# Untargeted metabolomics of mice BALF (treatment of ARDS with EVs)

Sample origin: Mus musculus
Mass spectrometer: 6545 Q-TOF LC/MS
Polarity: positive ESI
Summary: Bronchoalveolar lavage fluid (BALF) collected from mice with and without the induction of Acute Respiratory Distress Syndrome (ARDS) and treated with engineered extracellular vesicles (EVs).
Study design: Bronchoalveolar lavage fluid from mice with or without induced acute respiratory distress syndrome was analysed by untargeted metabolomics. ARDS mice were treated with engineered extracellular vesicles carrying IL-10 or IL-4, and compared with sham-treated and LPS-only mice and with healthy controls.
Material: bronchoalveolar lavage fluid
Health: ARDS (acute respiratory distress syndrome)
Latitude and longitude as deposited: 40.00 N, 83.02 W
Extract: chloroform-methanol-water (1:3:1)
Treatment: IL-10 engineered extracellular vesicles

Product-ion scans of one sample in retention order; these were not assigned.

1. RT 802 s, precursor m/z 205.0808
strong (>30%): 145.051 205.080
medium (5-30%): 121.064 122.069 187.004
weak (<5%): 146.028 162.062 187.069 203.063

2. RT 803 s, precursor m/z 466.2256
strong (>30%): 466.226
medium (5-30%): 80.051
weak (<5%): 80.082 99.004 381.901 387.179 430.198 434.113 435.100 448.131

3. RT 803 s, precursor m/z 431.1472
strong (>30%): 311.088 431.146
medium (5-30%): 213.048 225.050 312.085 387.182 399.208 413.199 414.188
weak (<5%): 105.065 224.062 265.084 305.102 311.170 313.116 399.179 406.683 413.172

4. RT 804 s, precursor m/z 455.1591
strong (>30%): 455.158
medium (5-30%): 210.120
weak (<5%): 177.112 265.814 342.681 344.907 387.185 400.204 400.993 423.060 436.801 437.230 437.952 452.548 452.692

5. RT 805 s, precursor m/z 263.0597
strong (>30%): 263.057
medium (5-30%): 239.963 247.056 254.175
weak (<5%): 119.036 121.065 199.047 230.892 230.960 231.059 240.003 244.971 247.108

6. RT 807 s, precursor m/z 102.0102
strong (>30%): 69.983 102.010
medium (5-30%): 58.043 68.983

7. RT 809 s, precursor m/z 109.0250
strong (>30%): 79.013 109.024
medium (5-30%): 76.930 77.037 92.984 100.972 102.035
weak (<5%): 59.086 77.058 77.073 80.962 95.005

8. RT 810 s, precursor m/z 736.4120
strong (>30%): 736.419
medium (5-30%): 637.482 677.168 693.299 725.698 730.502 730.933 731.041 732.244 732.394 732.889 733.240 733.301 733.390 733.625 733.703 733.831 734.409

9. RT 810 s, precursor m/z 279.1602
strong (>30%): 279.159
medium (5-30%): 261.009
weak (<5%): 113.134 128.839 167.027 205.091 214.911 232.930 246.943 247.036 247.196 260.925 263.026 270.995

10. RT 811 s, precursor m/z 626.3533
strong (>30%): 626.360
medium (5-30%): 159.083 527.824 536.915 590.429 610.376 616.081 619.587 622.576 622.814 623.137 623.980
weak (<5%): 124.079 237.114 243.158 574.761 619.683 623.184

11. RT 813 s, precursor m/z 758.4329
strong (>30%): 758.433
medium (5-30%): 736.380 740.022 751.621 753.090 754.492 755.471 755.552 755.874 756.234 756.895
weak (<5%): 701.474 748.706 749.953 751.398 753.255 753.603 756.364

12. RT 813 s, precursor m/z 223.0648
strong (>30%): 223.066
medium (5-30%): 184.962 190.945
weak (<5%): 68.905 107.086 137.166 138.059 141.090 185.027 207.034

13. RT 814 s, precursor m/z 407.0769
strong (>30%): 407.076
weak (<5%): 125.081 132.826 155.099 248.776 278.193 310.982 319.192 326.225 374.978 375.021 375.214 376.036 387.090 389.182 404.694 404.993

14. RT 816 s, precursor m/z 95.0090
strong (>30%): 75.002 76.997 92.992 95.010
weak (<5%): 93.025

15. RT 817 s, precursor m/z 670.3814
strong (>30%): 670.382
medium (5-30%): 656.864 657.005 660.960 661.200 662.864 664.096 665.945 666.253 668.051 668.508 668.824
weak (<5%): 662.791 666.496 666.531 667.454 667.626 667.808

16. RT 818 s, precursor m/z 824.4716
strong (>30%): 824.468
medium (5-30%): 809.225 818.502 818.933 819.638 819.699 820.367 820.889 821.396 821.800 821.851 822.248 822.340 822.417 822.652 822.701 822.775 822.878

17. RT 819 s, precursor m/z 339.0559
strong (>30%): 339.055
medium (5-30%): 293.178 320.926
weak (<5%): 57.068 164.986 223.068 235.156 279.100 283.281 302.987 306.954 306.975 307.009 320.827 320.893 321.277 321.856 329.000

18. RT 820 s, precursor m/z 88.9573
strong (>30%): 60.988 79.978 84.960
medium (5-30%): 55.929 56.942 57.070 58.063 72.938

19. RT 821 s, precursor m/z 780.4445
strong (>30%): 780.443
medium (5-30%): 773.524 775.805 776.275 776.345 776.777 777.022 777.158 777.300 777.533 778.542
weak (<5%): 751.293 771.246 777.486 777.835 778.463 778.588 778.876

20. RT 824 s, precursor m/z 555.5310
strong (>30%): 282.262 555.530
medium (5-30%): 256.263 281.265 283.264
weak (<5%): 102.072 115.075 132.059 177.111 257.267 393.204

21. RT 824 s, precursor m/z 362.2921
strong (>30%): 282.262 362.292
medium (5-30%): 71.085 114.072 256.267 283.263 300.271 344.278
weak (<5%): 57.069 224.915 271.174 274.893 294.934 299.192 301.273 312.961 326.266 345.289

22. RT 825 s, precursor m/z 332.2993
strong (>30%): 282.261 332.299
medium (5-30%): 59.048 88.076 114.072 256.265 268.889 274.279 301.119
weak (<5%): 58.065 91.053 221.970 221.985 251.172 275.280 314.256 314.945 324.846

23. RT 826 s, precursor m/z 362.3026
strong (>30%): 256.265 282.261 300.279 344.298
medium (5-30%): 57.070 88.075 158.096 257.269 273.182 274.275 283.265 303.200 318.281 318.301 326.287 344.269
weak (<5%): 102.095 114.071

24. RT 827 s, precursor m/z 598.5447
strong (>30%): 598.552
medium (5-30%): 481.952 567.126 581.961 591.409
weak (<5%): 175.089 267.084 299.275 556.343 577.828 582.338 582.583 586.150 588.914 592.344 592.769 593.750 593.965

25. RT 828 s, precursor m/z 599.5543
strong (>30%): 599.555
medium (5-30%): 593.034 594.564 594.771
weak (<5%): 124.080 282.262 330.400 456.256 465.282 476.312 580.766 581.483 593.114 593.943 594.952

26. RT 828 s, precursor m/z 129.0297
strong (>30%): 129.031
medium (5-30%): 97.004 100.932 127.036
weak (<5%): 84.959 109.020

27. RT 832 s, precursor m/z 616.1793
strong (>30%): 616.180
weak (<5%): 133.100 243.119 399.188 410.260 471.080 568.030 568.134 572.954 585.130 585.598 601.125 610.655 611.160 611.519 613.897

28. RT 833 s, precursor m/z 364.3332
strong (>30%): 364.335
medium (5-30%): 333.139
weak (<5%): 117.055 151.096 188.117 232.131 271.273 282.253 329.907 331.076 332.230 332.912 332.957 332.978 333.230 342.164 349.000 358.094

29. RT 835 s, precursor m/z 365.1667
strong (>30%): 333.138
medium (5-30%): 347.268 349.148 351.145
weak (<5%): 332.961 333.033 333.277 333.307 347.105 347.180 347.848 348.071

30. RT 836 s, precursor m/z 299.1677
strong (>30%): 299.165
medium (5-30%): 266.976 267.005 282.918 289.031
weak (<5%): 147.079 190.871 234.945 263.040 266.937 267.040 267.177 267.727 274.698 280.901 281.047 281.151 281.950

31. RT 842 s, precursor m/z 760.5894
strong (>30%): 760.594
medium (5-30%): 700.729 749.019 750.235 754.114 755.060 755.797 756.643 757.159 757.517 758.162 758.815 758.967
weak (<5%): 133.087 294.751 317.179 725.393 736.383

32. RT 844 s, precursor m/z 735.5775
strong (>30%): 735.577
weak (<5%): 117.090 184.075 267.178 678.443 724.435 727.007 727.037 727.176 727.484 729.324 730.867 731.039 731.317 732.040 732.082 732.821 733.897

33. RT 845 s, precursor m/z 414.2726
strong (>30%): 414.273
weak (<5%): 137.101 186.219 281.137 356.079 369.384 379.254 381.826 381.908 381.985 382.200 383.158 383.180 396.289 397.076 398.952

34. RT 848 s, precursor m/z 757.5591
strong (>30%): 757.557
medium (5-30%): 698.714 707.597 729.957 748.446 748.624 749.701 750.882 751.892 753.597 753.828 753.923 754.174 755.249 755.599 755.783 756.057
weak (<5%): 752.591

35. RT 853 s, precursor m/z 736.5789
strong (>30%): 736.587
medium (5-30%): 697.241 724.995 728.305 728.475 732.060 733.549 733.909 734.802
weak (<5%): 432.762 462.245 650.246 666.404 722.836 727.066 728.427 729.781 733.107

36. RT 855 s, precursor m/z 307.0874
strong (>30%): 307.086
medium (5-30%): 125.059 243.139 251.023 291.083
weak (<5%): 143.083 225.833 246.872 247.009 272.939 275.001 275.076 275.106 279.162 288.951 288.981 289.990 291.895

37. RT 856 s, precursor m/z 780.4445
strong (>30%): 780.448
medium (5-30%): 705.473 736.068 740.381 740.845 770.840 773.823 776.324 777.232 777.520 778.425 778.595
weak (<5%): 754.246 771.928 773.747 774.378 776.894 778.827

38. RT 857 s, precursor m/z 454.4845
strong (>30%): 454.485
medium (5-30%): 239.779 400.862 436.230 441.252 452.177 452.470
weak (<5%): 110.027 249.129 308.968 329.997 366.149 423.221 425.228 436.830 437.254 437.284 438.740

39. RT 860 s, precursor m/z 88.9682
strong (>30%): 57.069 60.949 65.977 72.009 77.041 88.966
medium (5-30%): 60.986 84.959 86.950
weak (<5%): 66.010

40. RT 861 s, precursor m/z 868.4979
strong (>30%): 868.499
medium (5-30%): 199.129 858.931 861.270 863.390 864.633 865.268 865.316
weak (<5%): 133.083 155.099 428.145 440.178 619.811 841.712 851.950 861.878 862.675 866.135

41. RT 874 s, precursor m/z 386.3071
strong (>30%): 135.082 191.144 295.197
medium (5-30%): 86.098 293.177 296.197
weak (<5%): 83.087 84.958 87.098 89.060 97.100 118.916 124.080 145.049 162.948 262.906 294.182 295.052

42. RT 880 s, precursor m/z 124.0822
strong (>30%): 73.029 102.070
medium (5-30%): 58.042 74.034 80.017
weak (<5%): 70.990 73.060 80.056 102.120 103.059

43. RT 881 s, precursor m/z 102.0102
strong (>30%): 58.043 69.982 73.029 102.010
medium (5-30%): 58.018
weak (<5%): 58.079 80.054

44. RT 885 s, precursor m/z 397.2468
strong (>30%): 221.140 265.166 375.231 397.245
medium (5-30%): 161.118 177.111 234.146 287.681 309.194 317.176 327.791 353.192 353.217 359.202 362.203 367.892 368.204 368.229

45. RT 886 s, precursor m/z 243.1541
strong (>30%): 73.028 80.057 102.069 155.097 177.115 199.129
medium (5-30%): 71.083 133.082 153.124 153.188 210.947 221.135 225.021 226.174 226.218
weak (<5%): 198.820

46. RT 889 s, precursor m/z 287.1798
strong (>30%): 155.101 177.114 243.152
medium (5-30%): 80.053 89.061 105.992 124.077 133.086 146.092 168.107 199.128 213.785 221.143 222.994 228.800 251.198 265.157 287.179

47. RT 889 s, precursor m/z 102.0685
strong (>30%): 58.041 69.984 73.030 80.054
medium (5-30%): 68.981 71.052 102.066
weak (<5%): 89.062

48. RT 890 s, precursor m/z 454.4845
strong (>30%): 454.483
medium (5-30%): 177.113 199.127 243.152 265.166 332.841 371.036 372.093 390.077 402.248 408.240 416.408 429.865 433.435 439.487 441.443 452.364 452.921

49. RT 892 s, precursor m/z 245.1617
strong (>30%): 192.182 213.136 245.159
medium (5-30%): 83.085 85.098 133.086 210.192 210.782 229.089
weak (<5%): 133.109 180.955 183.151 206.814 213.044 227.162 229.152 231.144

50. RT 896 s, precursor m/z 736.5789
strong (>30%): 736.578
weak (<5%): 89.057 117.089 125.003 177.113 184.073 304.925 511.204 654.084 662.553 708.880 716.184 717.717 730.940 731.764 734.056 734.461 735.008

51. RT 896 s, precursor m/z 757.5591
strong (>30%): 757.556
medium (5-30%): 751.333
weak (<5%): 87.045 89.058 155.101 221.140 325.697 375.225 685.993 705.835 713.736 742.519 745.281 746.273 747.788 749.648 750.668 752.967

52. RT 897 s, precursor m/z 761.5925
strong (>30%): 761.589
medium (5-30%): 184.072
weak (<5%): 166.087 188.103 448.259 475.661 485.083 595.866 670.395 726.640 732.961 744.631 755.100 755.216 756.692 757.950 758.099 758.990

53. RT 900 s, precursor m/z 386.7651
strong (>30%): 386.765
medium (5-30%): 191.144 257.156 313.217
weak (<5%): 121.063 135.081 192.150 258.156 293.182 295.193 314.674 337.161 369.280 370.283

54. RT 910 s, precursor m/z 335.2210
strong (>30%): 335.221
medium (5-30%): 83.087 89.058 123.048 125.131 215.066 242.935 254.989 284.876 303.161 333.157
weak (<5%): 117.067 139.035 203.068 211.084 212.235 271.167 284.052

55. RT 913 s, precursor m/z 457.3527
strong (>30%): 457.354
weak (<5%): 73.030 81.065 89.061 90.976 107.082 135.120 149.024 164.156 187.042 262.916 281.269 313.216 390.853 393.299 410.909 440.202 455.206

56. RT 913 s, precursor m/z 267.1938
strong (>30%): 57.069 81.069 97.102 98.987 133.098 267.193
medium (5-30%): 118.920 123.116 180.960 188.969 205.063 207.029 211.089 231.973 257.758
weak (<5%): 162.943

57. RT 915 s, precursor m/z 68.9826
strong (>30%): 68.953
medium (5-30%): 68.969

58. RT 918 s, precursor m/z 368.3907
strong (>30%): 368.391
medium (5-30%): 319.034
weak (<5%): 85.100 86.095 107.070 221.135 222.194 226.979 320.040 323.224 333.237 333.284 336.173 337.005 351.060 351.269 351.334 352.046

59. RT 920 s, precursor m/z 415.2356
strong (>30%): 295.196
medium (5-30%): 86.095 112.991 351.133 351.219 357.143 369.236 415.237
weak (<5%): 119.087 132.991 203.177 221.940 227.177 276.278 293.223 296.200 302.147 330.002

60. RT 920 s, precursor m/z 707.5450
strong (>30%): 707.545
medium (5-30%): 184.069 185.074 426.432 525.567 610.538 685.809 703.277 703.493 703.554 704.816 705.611
weak (<5%): 90.060 661.789 687.632 698.686 703.831 704.029

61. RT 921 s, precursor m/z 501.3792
strong (>30%): 501.380
medium (5-30%): 73.028 89.059 117.070 177.114 280.202 361.003 387.177 441.890 450.248 465.341 478.324
weak (<5%): 133.099 164.009 295.196 314.831 435.467 497.391

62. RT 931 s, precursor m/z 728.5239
strong (>30%): 146.983 669.450 728.518
medium (5-30%): 81.069 86.094 109.105 119.084 133.080 180.073 184.074 270.181 277.139 378.229 402.375 447.436 523.474 532.271 545.459

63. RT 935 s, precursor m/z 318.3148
strong (>30%): 318.314
medium (5-30%): 83.049 84.959 91.054 122.083 165.130 169.032 236.245 236.928 256.998 270.279 277.096 282.255
weak (<5%): 60.082 74.059 114.071 268.894 271.150

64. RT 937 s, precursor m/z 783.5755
strong (>30%): 184.074 600.509 724.500 783.572
medium (5-30%): 86.098 146.983 185.078 467.257 476.310 578.531 599.514 725.501
weak (<5%): 264.171 391.362 497.345 577.560 601.514 756.551

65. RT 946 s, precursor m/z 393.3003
strong (>30%): 393.300
medium (5-30%): 71.088 83.061 86.096 147.117 149.128 151.021 181.024 195.122 214.093 225.976 281.170 285.172 300.914 308.234 333.960 346.977 363.005

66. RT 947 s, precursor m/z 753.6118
strong (>30%): 301.143
medium (5-30%): 86.096 146.982 302.148 475.461 478.331 479.335 571.475 695.464
weak (<5%): 83.084 95.085 104.110 184.076 350.174 476.465 549.490 551.505 552.513

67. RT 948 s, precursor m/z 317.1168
strong (>30%): 235.103 236.937 266.093 271.199 280.937 284.952
medium (5-30%): 200.868 222.929 245.058 261.082 261.099

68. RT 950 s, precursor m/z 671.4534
strong (>30%): 393.301
medium (5-30%): 89.061 301.143 394.308
weak (<5%): 131.070 133.082 195.135 296.209 302.144 335.190 335.218 338.740 359.221 367.195 397.224 459.281 478.332 529.317

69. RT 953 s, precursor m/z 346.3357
strong (>30%): 298.312 346.336
medium (5-30%): 60.082 74.062 88.078 118.086 122.082
weak (<5%): 56.049 57.069 85.103 88.065 169.122 244.182 281.176 282.185 291.235 301.202 317.138

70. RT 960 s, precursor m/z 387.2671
strong (>30%): 295.196
medium (5-30%): 86.096 163.016 296.199
weak (<5%): 57.070 71.073 104.962 123.120 124.998 166.068 181.027 223.102 239.234 293.179 295.283 297.193 323.226 331.141

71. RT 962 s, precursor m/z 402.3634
strong (>30%): 386.766 402.362
medium (5-30%): 387.265
weak (<5%): 86.098 223.063 283.265 327.220 335.218 370.249 371.099 385.764 386.283 386.855

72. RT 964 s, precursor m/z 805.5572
strong (>30%): 805.557
weak (<5%): 622.499 709.907 729.915 746.506 764.486 782.562 789.578 792.692 795.076 798.448

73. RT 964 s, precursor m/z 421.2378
strong (>30%): 321.148 421.235
medium (5-30%): 146.984 203.044
weak (<5%): 72.080 72.090 86.097 89.058 119.087 139.147 213.083 221.056 268.028 281.916 325.147 342.969 411.753 419.275

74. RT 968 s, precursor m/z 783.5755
strong (>30%): 146.983 184.074 600.505 724.498 783.571
medium (5-30%): 70.073 86.098 185.079 467.251 578.529 599.501 601.508
weak (<5%): 83.087 98.101 147.982 484.284 495.176 577.519
